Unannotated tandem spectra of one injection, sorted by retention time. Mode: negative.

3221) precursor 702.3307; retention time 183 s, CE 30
538.2617	100
658.3038	50
521.2354	17
421.1720	10
641.2784	7
455.2250	7
539.2654	5
582.2883	5
568.2720	5
702.3302	5
640.2938	4
659.3096	3

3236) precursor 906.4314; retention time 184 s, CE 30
862.4039	100
788.3682	97
818.3784	73
713.3364	68
906.4302	44
832.3937	39
756.3781	27
731.3463	22
775.3752	19
774.3882	14
863.4062	13
844.3937	13
819.3864	13
557.2834	13
789.3689	11
536.2825	9
757.3642	9
614.3051	8
888.4065	8
714.3397	7
814.3836	7
800.3680	6
479.2614	6
876.4174	6
669.3449	5
662.3261	4
632.3165	4
539.2720	4
593.3065	4
233.0679	4
833.3982	4
671.3265	4
497.2356	3
172.0728	3

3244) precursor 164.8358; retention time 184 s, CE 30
164.8357	100
147.0450	11
121.0297	6
73.8886	3

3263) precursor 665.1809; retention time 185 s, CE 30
461.0906	100
330.0175	16
462.0936	6
203.0820	4
259.0172	3

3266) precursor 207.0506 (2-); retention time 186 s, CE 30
161.0452	100
73.0294	21
163.0594	12
80.9650	11
59.0137	10
145.9305	10
133.0503	10
101.9406	7
162.9826	7
120.9963	7
79.9573	7
207.0476	5
89.0242	5
117.9356	5
334.1331	5

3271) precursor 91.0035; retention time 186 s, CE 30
44.9981	100

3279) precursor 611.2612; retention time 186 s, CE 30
203.0821	100
407.2766	16
507.9686	8
545.2286	7
438.1733	7
294.7144	7
245.9895	5

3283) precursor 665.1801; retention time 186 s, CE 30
462.0937	100
461.0906	90
330.0171	21
331.0209	10
203.0832	7
259.0172	5
463.0966	5
284.0128	4
332.0321	4
162.0198	4
348.0274	4
275.0109	3

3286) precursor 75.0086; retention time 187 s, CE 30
75.0086	100
72.9930	1

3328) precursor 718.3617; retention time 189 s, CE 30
554.2938	100
598.3193	74
211.0357	59
454.2302	46
718.3625	40
242.1869	29
498.2559	28
311.0998	17
674.3366	16
471.2552	15
255.0617	12
599.3210	6
131.0460	6
175.0732	6
397.2061	6
422.2410	6
555.2986	5
497.2739	5
179.0464	4
700.3515	4
475.1686	4
431.1405	4
228.0625	4
355.1255	4
580.3082	3
584.3026	3

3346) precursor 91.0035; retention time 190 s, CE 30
44.9981	100

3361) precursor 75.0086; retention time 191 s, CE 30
75.0086	100
72.9930	1

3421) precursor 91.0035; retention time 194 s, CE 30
44.9981	100

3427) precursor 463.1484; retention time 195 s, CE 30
348.0862	100
296.0875	51
314.0978	50
120.9963	40
143.0464	17
148.0435	16
80.9655	12
160.0074	11
227.0669	10
283.0480	9
128.0356	8
330.0757	8
102.9855	7
239.0666	7
177.0348	5
427.8062	5
338.1668	5
127.1391	4
173.1852	4

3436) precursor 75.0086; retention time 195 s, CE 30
75.0086	100
72.9931	1

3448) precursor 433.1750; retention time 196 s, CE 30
313.0709	100
343.0811	56
285.0762	34
315.0865	17
355.0812	6
369.1769	5
342.1537	4
433.1758	3
269.0810	3

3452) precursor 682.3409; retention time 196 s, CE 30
594.2882	100
638.3144	31
550.2988	9
595.2910	8
172.0724	8
682.3430	6
211.1086	5
639.3138	4
620.3098	3
155.0457	3

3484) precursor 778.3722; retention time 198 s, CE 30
660.3097	100
734.3461	83
585.2781	78
778.3732	75
704.3361	62
628.3190	45
690.3195	30
647.3146	29
603.2885	22
646.3283	21
748.3595	16
691.3386	15
629.3123	13
233.0678	11
760.3638	10
686.3199	10
716.3397	9
104.0351	7
408.2242	7
465.2477	7
735.3438	7
661.3155	7
486.2463	6
155.0456	5
611.2887	5
616.3237	5
369.1773	4
586.2812	4
705.3367	4
541.2897	4
368.1937	3
115.0509	3
704.4914	3

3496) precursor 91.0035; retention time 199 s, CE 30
44.9981	100

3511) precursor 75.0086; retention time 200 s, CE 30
75.0086	100
72.9929	1

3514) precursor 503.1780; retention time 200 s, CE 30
290.1140	100
503.1792	44
189.0705	6
184.0728	5
80.9653	4
272.1048	4
171.0771	3
290.1562	3

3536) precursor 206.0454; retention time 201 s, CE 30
163.0590	100
162.0557	20
189.0383	9
161.0446	5

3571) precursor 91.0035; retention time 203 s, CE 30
44.9981	100

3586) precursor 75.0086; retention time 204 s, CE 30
75.0086	100
72.9930	2

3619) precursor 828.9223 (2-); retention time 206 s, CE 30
813.9160	100
814.4182	73
828.9222	29
486.2363	19
792.9082	18
805.4048	17
793.4095	15
821.4473	15
814.9206	11
675.8623	10
805.9100	10
273.0059	10
193.0500	8
804.9072	7
820.4159	6
676.3650	6
748.3762	6
851.4612	5
284.1618	5
797.9219	5
822.4573	5
807.9070	5
798.4251	4
748.8740	4
275.1030	4
680.3476	4
819.9163	4
808.4157	4
309.1006	4
264.9849	4
788.3806	4
726.8736	3
487.2346	3
792.4228	3
679.8478	3
690.8681	3

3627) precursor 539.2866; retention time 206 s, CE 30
493.2808	100
494.2841	5
85.0293	3
347.1122	3

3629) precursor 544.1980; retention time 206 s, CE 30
80.9651	100
485.1252	21
223.1337	16
391.1525	11
220.0618	11
122.9851	9
359.1271	6
403.1526	4
188.0347	4
152.9959	3

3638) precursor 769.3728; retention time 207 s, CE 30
128.0351	100
227.1033	57
769.3723	55
523.2509	19
751.3654	15
184.0721	14
752.3491	8
471.2090	8
193.0501	7
356.1451	6
479.2599	6
412.2211	6
338.1362	4
245.1143	4
209.1295	4
183.1134	4
733.3528	4
130.0622	4
239.0674	4

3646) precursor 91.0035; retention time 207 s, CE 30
44.9981	100

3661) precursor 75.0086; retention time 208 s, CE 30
75.0086	100
72.9931	1

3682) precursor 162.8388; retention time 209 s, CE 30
162.8388	100
119.0499	3
91.0551	2
59.0137	2
79.9571	2
63.0750	1

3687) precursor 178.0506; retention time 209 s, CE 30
134.0609	100
178.0506	86
59.0136	5
135.0450	5
134.0381	3

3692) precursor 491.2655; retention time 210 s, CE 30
491.2651	100
433.2626	1
449.2527	1

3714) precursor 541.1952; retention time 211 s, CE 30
223.1335	100
80.9651	35
541.1926	29
253.0925	20
459.2222	18
224.1365	3

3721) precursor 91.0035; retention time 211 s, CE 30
44.9981	100

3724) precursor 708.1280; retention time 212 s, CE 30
212.0019	100
80.9651	3

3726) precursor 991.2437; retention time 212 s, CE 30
348.0856	100
314.0986	15
296.0881	12
330.0758	6
160.0070	4
143.0459	3

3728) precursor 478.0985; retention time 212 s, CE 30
61.9882	100

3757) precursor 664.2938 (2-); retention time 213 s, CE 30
560.2642	100
641.2903	64
560.7656	51
1121.5348	42
641.7919	38
1122.5388	23
989.4938	17
494.2440	8
1103.5273	6
990.4964	6
561.2672	6
221.0662	6
161.0455	5
494.7440	5
179.0554	4
551.2576	4
642.2960	4
1104.5275	4
941.4710	3

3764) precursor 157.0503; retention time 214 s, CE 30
113.0606	100
157.0503	22

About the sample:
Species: Mus musculus
Instrument: Thermo Orbitrap Exploris 120
Sample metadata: extract: 80% methanol-water; treatment: sodium fluoride (gavage); material: ileal contents; time: 8 weeks; dose: 24 mg/kg; strain: C57BL/6J
Data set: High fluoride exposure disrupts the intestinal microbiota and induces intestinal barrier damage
